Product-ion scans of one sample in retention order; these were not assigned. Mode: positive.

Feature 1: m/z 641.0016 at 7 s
Dominant (above 50% of base peak) at m/z 602.0162.
Intermediate (15-50%) at m/z 181.9915,362.9536,477.9894,487.1782,540.0038,562.0043,603.0212,622.0150,637.9632.

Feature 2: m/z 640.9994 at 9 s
Dominant (above 50% of base peak) at m/z 602.0204.
Intermediate (15-50%) at m/z 206.9651,290.0144,422.1473,435.8595,499.9962,521.4719,562.0193,582.0043,603.0299.

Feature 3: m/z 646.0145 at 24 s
Dominant (above 50% of base peak) at m/z 644.0084.
Minor (below 15%) at m/z 346.8496,364.9451,420.7800,506.0293,511.0192,533.7379,562.3123,580.9977,622.0340.

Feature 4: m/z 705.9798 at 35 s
Dominant (above 50% of base peak) at m/z 602.0211,705.9824.
Intermediate (15-50%) at m/z 637.9733,644.0076,685.9657.
Minor (below 15%) at m/z 84.9621,485.9502,497.9501,558.2367,622.0359.

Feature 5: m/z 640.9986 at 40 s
Dominant (above 50% of base peak) at m/z 602.0237.
Intermediate (15-50%) at m/z 289.9196,296.2673,307.8665,383.2241,393.9650,412.8366,456.0655,583.0150,622.0211.

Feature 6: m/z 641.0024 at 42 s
Dominant (above 50% of base peak) at m/z 519.9911,582.0189,602.0207.
Intermediate (15-50%) at m/z 273.8488,373.9684,455.9860,476.0003,562.0147,603.0319,622.0276.

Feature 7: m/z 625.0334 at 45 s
Dominant (above 50% of base peak) at m/z 622.0283.
Intermediate (15-50%) at m/z 623.0308.
Minor (below 15%) at m/z 393.9700,475.9916,477.9880,540.0045,558.0145.

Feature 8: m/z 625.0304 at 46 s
Dominant (above 50% of base peak) at m/z 622.0284.
Intermediate (15-50%) at m/z 623.0305.
Minor (below 15%) at m/z 475.9930,477.9870,540.0045,558.0135.

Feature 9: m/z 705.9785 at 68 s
Dominant (above 50% of base peak) at m/z 602.0200,705.9783.
Intermediate (15-50%) at m/z 84.9614,540.0179,582.0152,644.0087,645.0012,685.9685.
Minor (below 15%) at m/z 125.9924,619.0125.

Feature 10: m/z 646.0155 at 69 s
Dominant (above 50% of base peak) at m/z 644.0104.
Minor (below 15%) at m/z 107.0925,160.0363,340.0114,377.8992,490.1890,521.8988,619.7399,644.2342,646.0233.

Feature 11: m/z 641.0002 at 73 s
Dominant (above 50% of base peak) at m/z 602.0217.
Intermediate (15-50%) at m/z 103.9901,455.9841,500.9974,540.0137,582.0181,605.0423,622.0268,637.9774,641.0004.

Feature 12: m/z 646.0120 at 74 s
Dominant (above 50% of base peak) at m/z 644.0095.
Minor (below 15%) at m/z 323.0712,336.8115,357.2046,365.1086,367.9825,370.2743,592.4595,599.4922,646.0143.

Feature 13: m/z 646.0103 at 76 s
Dominant (above 50% of base peak) at m/z 644.0107.
Minor (below 15%) at m/z 172.0989,262.8900,287.1169,316.9945,347.1163,466.1538,468.3628,509.3399,612.0972.

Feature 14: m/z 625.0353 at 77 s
Dominant (above 50% of base peak) at m/z 622.0281.
Intermediate (15-50%) at m/z 623.0298.
Minor (below 15%) at m/z 393.9692,477.9889,540.0043,541.0076,558.0148.

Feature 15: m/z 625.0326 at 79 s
Dominant (above 50% of base peak) at m/z 622.0279.
Intermediate (15-50%) at m/z 623.0303.
Minor (below 15%) at m/z 393.9708,477.9868,540.0057,558.0158.

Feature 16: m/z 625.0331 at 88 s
Dominant (above 50% of base peak) at m/z 622.0279.
Intermediate (15-50%) at m/z 540.0047,623.0302.
Minor (below 15%) at m/z 455.9864,475.9918,477.9895,558.0145.

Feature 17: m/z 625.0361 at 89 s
Dominant (above 50% of base peak) at m/z 622.0284.
Intermediate (15-50%) at m/z 540.0048,623.0304.
Minor (below 15%) at m/z 393.9694,455.9853,475.9916,477.9881,541.0071,558.0157.

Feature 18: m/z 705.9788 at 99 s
Dominant (above 50% of base peak) at m/z 705.9800.
Intermediate (15-50%) at m/z 602.0230,622.0275,644.0042,659.9623,685.9697,689.9993.
Minor (below 15%) at m/z 103.0050,601.1724,623.0307.

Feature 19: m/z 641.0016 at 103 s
Dominant (above 50% of base peak) at m/z 602.0201.
Intermediate (15-50%) at m/z 303.1926,420.3723,456.7028,534.7672,540.0137,562.0037,573.1318,582.0145,603.0248.

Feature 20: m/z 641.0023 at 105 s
Dominant (above 50% of base peak) at m/z 602.0176.
Intermediate (15-50%) at m/z 199.9944,388.8450,456.4518,518.0223,531.4800,603.0287,604.0286,622.0243,640.9981.

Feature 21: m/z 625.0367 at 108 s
Dominant (above 50% of base peak) at m/z 622.0280.
Intermediate (15-50%) at m/z 540.0039,623.0299.
Minor (below 15%) at m/z 393.9695,475.9930,477.9884,541.0056,558.0146.

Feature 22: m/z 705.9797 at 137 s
Dominant (above 50% of base peak) at m/z 705.9768.
Intermediate (15-50%) at m/z 602.0217,644.0128.
Minor (below 15%) at m/z 187.0064,338.9857,394.9536,554.9678,582.0159,622.0443,685.9680.

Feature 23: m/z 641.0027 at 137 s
Dominant (above 50% of base peak) at m/z 602.0254.
Intermediate (15-50%) at m/z 313.9919,356.8627,455.9931,476.0026,509.1605,517.9907,582.0116,603.0319,637.9572.

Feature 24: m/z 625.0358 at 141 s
Dominant (above 50% of base peak) at m/z 622.0285.
Intermediate (15-50%) at m/z 623.0310.
Minor (below 15%) at m/z 393.9708,477.9886,540.0054,558.0159.

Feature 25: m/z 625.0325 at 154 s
Dominant (above 50% of base peak) at m/z 622.0282.
Intermediate (15-50%) at m/z 540.0053,623.0309.
Minor (below 15%) at m/z 393.9688,477.9890,541.0069,558.0140.

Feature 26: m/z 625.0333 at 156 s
Dominant (above 50% of base peak) at m/z 622.0288.
Intermediate (15-50%) at m/z 540.0048,623.0314.
Minor (below 15%) at m/z 393.9693,475.9929,477.9876,558.0161.

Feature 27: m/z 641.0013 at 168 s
Dominant (above 50% of base peak) at m/z 602.0233.
Intermediate (15-50%) at m/z 100.9732,317.0002,435.9846,562.0014.
Minor (below 15%) at m/z 230.9324,360.2473,490.8368,538.0111,582.0073.

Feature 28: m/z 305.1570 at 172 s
Dominant (above 50% of base peak) at m/z 305.1576.
Minor (below 15%) at m/z 98.9753,110.9788,138.9471,164.9501,171.8800,202.8728,211.8939,220.9114,230.8658.

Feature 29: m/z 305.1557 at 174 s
Dominant (above 50% of base peak) at m/z 305.1564.
Minor (below 15%) at m/z 86.0596,88.0780,95.0473,112.9965,137.0590,158.9289,173.0340,196.8832,260.0130.

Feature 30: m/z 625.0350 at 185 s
Dominant (above 50% of base peak) at m/z 622.0284.
Intermediate (15-50%) at m/z 623.0317.
Minor (below 15%) at m/z 477.9887,540.0045,541.0073,558.0143.

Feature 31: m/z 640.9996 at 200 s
Dominant (above 50% of base peak) at m/z 602.0214.
Intermediate (15-50%) at m/z 518.0083,582.0201.
Minor (below 15%) at m/z 300.9812,424.9216,504.9254,518.7925,532.9759,562.0034,593.4663.

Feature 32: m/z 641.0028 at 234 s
Dominant (above 50% of base peak) at m/z 602.0227.
Intermediate (15-50%) at m/z 519.4720,582.0225,603.0203.
Minor (below 15%) at m/z 114.0556,387.9444,472.3729,510.9656,517.9984,543.0215.

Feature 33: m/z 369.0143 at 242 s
Dominant (above 50% of base peak) at m/z 186.9593,194.1115,247.9299,271.9324,282.0057,288.9571,312.9525,313.9438,352.9822,355.9556.

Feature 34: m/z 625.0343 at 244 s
Dominant (above 50% of base peak) at m/z 622.0283.
Intermediate (15-50%) at m/z 540.0048,623.0309.
Minor (below 15%) at m/z 393.9697,455.9847,475.9916,477.9881,541.0059,558.0151.

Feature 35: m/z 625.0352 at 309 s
Dominant (above 50% of base peak) at m/z 622.0286.
Intermediate (15-50%) at m/z 540.0048,623.0314.
Minor (below 15%) at m/z 393.9689,477.9895,558.0148.

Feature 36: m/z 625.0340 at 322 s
Dominant (above 50% of base peak) at m/z 622.0287.
Intermediate (15-50%) at m/z 540.0055,623.0309.
Minor (below 15%) at m/z 393.9702,477.9889,558.0137.

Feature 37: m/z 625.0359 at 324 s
Dominant (above 50% of base peak) at m/z 622.0284.
Intermediate (15-50%) at m/z 540.0049,623.0315.
Minor (below 15%) at m/z 393.9698,477.9900,558.0150.

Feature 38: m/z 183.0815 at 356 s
Dominant (above 50% of base peak) at m/z 105.0335.
Intermediate (15-50%) at m/z 77.0414,97.9714.
Minor (below 15%) at m/z 97.9967,98.8974,101.9500,106.0368,148.9677,151.0596,152.0669.

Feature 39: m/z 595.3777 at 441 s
Dominant (above 50% of base peak) at m/z 595.3763.
Minor (below 15%) at m/z 124.0363,182.1716,218.8759,227.1293,235.9108,258.9658,275.9524,276.0614,509.2695.

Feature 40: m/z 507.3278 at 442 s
Dominant (above 50% of base peak) at m/z 507.3291.
Minor (below 15%) at m/z 125.0348,221.9160,228.8644,275.9788,309.0961,326.9243,364.0269,386.8762,421.2110.

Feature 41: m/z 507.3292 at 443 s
Dominant (above 50% of base peak) at m/z 507.3255.
Minor (below 15%) at m/z 155.0654,157.0498,172.0991,313.3823,389.8030,404.9254,421.2114,431.2317,491.2070.

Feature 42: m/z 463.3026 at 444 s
Dominant (above 50% of base peak) at m/z 463.3032.
Minor (below 15%) at m/z 96.9253,171.0548,184.0980,199.0961,243.1322,308.0834,311.8778,376.2782,404.1549.

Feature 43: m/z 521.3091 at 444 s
Dominant (above 50% of base peak) at m/z 521.3055.
Minor (below 15%) at m/z 148.9353,155.0109,249.1050,257.9750,324.0191,375.9119,397.7961,435.2170,447.0171.

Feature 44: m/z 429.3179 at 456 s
Dominant (above 50% of base peak) at m/z 429.3179.
Minor (below 15%) at m/z 122.0383,127.0592,132.9865,133.9265,154.9340,186.0940,192.9251,216.9242,246.1080.

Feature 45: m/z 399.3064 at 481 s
Dominant (above 50% of base peak) at m/z 399.3085.
Intermediate (15-50%) at m/z 115.9651,117.9576.
Minor (below 15%) at m/z 86.0596,158.9940,185.0594,243.1506,267.1655,312.3235,353.1765.

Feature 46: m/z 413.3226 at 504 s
Dominant (above 50% of base peak) at m/z 413.3208.
Minor (below 15%) at m/z 115.9639,132.1014,144.9834,145.0808,184.8866,213.0908,339.8101,386.2113,411.4769.

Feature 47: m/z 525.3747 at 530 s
Dominant (above 50% of base peak) at m/z 525.3729.
Minor (below 15%) at m/z 107.9668,133.0789,164.9247,184.8844,254.1065,267.0098,271.0010,489.3008,522.5888.

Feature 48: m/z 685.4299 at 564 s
Dominant (above 50% of base peak) at m/z 685.4356.
Minor (below 15%) at m/z 147.0053,164.9220,190.9062,205.0704,290.1365,291.9171,520.2743,576.3827,609.4029.

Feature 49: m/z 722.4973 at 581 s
Dominant (above 50% of base peak) at m/z 685.4343.
Intermediate (15-50%) at m/z 495.2630,552.3309,663.4512.
Minor (below 15%) at m/z 440.2010,551.3260,607.3913,608.3940,664.4517,686.4400.

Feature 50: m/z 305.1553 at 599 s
Dominant (above 50% of base peak) at m/z 305.1582.
Minor (below 15%) at m/z 111.0563,117.9808,137.0111,138.9026,150.1216,174.1024,191.0849,229.0418,303.0647.

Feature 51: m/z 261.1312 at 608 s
Dominant (above 50% of base peak) at m/z 261.1328.
Minor (below 15%) at m/z 82.9455,94.0652,110.0738,150.1119,163.0483,175.1351,176.1074,188.1351,216.1315.

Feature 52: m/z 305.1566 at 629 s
Dominant (above 50% of base peak) at m/z 305.1571.
Intermediate (15-50%) at m/z 303.1419.
Minor (below 15%) at m/z 80.9531,121.0433,175.1062,185.1109,193.0108,222.0434,235.0596,275.1174.

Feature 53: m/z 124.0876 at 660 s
Dominant (above 50% of base peak) at m/z 124.0876.
Intermediate (15-50%) at m/z 95.0614,107.0628.
Minor (below 15%) at m/z 83.0616,100.9493,106.0654,109.0552,109.0902,110.0865,122.0846.

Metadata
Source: Rattus norvegicus
Mass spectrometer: maXis
Sample: blank injection
Method: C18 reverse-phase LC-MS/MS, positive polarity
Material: feces
Study: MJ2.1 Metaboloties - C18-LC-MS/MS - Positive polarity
